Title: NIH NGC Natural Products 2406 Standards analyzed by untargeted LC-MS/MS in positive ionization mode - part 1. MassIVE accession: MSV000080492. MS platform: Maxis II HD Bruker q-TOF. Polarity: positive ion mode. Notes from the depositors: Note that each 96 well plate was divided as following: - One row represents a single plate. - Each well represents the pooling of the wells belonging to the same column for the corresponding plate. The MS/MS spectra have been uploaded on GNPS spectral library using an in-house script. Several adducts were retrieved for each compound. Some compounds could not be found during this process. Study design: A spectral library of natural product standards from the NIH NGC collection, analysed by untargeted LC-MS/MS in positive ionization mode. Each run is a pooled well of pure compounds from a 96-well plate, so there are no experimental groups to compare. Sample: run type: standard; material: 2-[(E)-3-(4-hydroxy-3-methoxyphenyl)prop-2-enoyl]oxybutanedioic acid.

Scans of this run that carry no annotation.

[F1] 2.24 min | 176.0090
m/z (Th),Relative intensity %
80.024,5
86.003,20
86.992,5
95.009,100
96.004,13
104.014,51
105.012,5
116.005,17
125.012,8
146.004,8

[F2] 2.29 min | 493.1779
m/z (Th),Relative intensity %
189.041,6
227.058,35
245.029,5
245.068,92
246.075,4
263.079,83
264.085,10
281.089,9
415.164,100
416.173,10

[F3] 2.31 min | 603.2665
m/z (Th),Relative intensity %
227.058,13
245.068,62
263.079,71
281.092,5
415.163,100
416.168,16
433.174,6

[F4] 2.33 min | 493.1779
m/z (Th),Relative intensity %
171.034,4
189.042,11
207.043,5
209.047,11
227.058,44
245.068,91
246.068,6
263.079,100
264.082,14
268.079,4
281.090,10
415.165,89
416.166,14
433.170,8

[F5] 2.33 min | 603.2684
m/z (Th),Relative intensity %
227.058,20
229.062,6
244.978,5
245.069,74
246.072,4
263.080,80
264.083,13
415.165,100
416.164,9

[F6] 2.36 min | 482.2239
m/z (Th),Relative intensity %
85.029,24
95.012,21
109.101,34
113.023,35
131.033,24
137.096,100
155.032,68
155.107,22
165.091,36
173.044,30
201.111,19
239.126,52
240.130,19
257.136,96

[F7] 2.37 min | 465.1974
m/z (Th),Relative intensity %
95.084,14
99.072,11
109.100,58
110.103,31
137.094,100
155.035,42
155.104,17
165.091,33
173.044,24
183.099,15
201.108,19
239.126,59
257.137,62
258.134,10

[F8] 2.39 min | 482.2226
m/z (Th),Relative intensity %
71.051,16
85.030,35
109.102,32
131.032,22
137.095,56
138.097,17
155.035,22
160.033,16
165.090,76
201.110,19
239.127,100
257.137,73
258.141,25
271.154,31

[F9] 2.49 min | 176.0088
m/z (Th),Relative intensity %
77.990,9
86.004,21
86.992,10
95.009,100
96.003,7
99.009,4
103.991,5
104.014,30
116.006,32
125.013,12
136.999,10

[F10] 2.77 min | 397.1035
m/z (Th),Relative intensity %
189.043,13
197.050,7
201.047,11
201.079,8
209.050,14
227.057,28
241.075,7
245.070,41
259.088,33
260.087,8
263.081,8
277.097,100
319.087,24
337.097,25

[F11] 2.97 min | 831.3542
m/z (Th),Relative intensity %
165.093,7
189.053,46
192.071,5
194.094,8
427.176,100
428.178,19

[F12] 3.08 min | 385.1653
m/z (Th),Relative intensity %
165.054,78
175.077,24
188.086,22
188.965,16
203.107,25
204.078,15
232.078,14
247.097,100
293.123,16
312.132,12
324.121,14
339.127,19
339.159,56
385.160,28
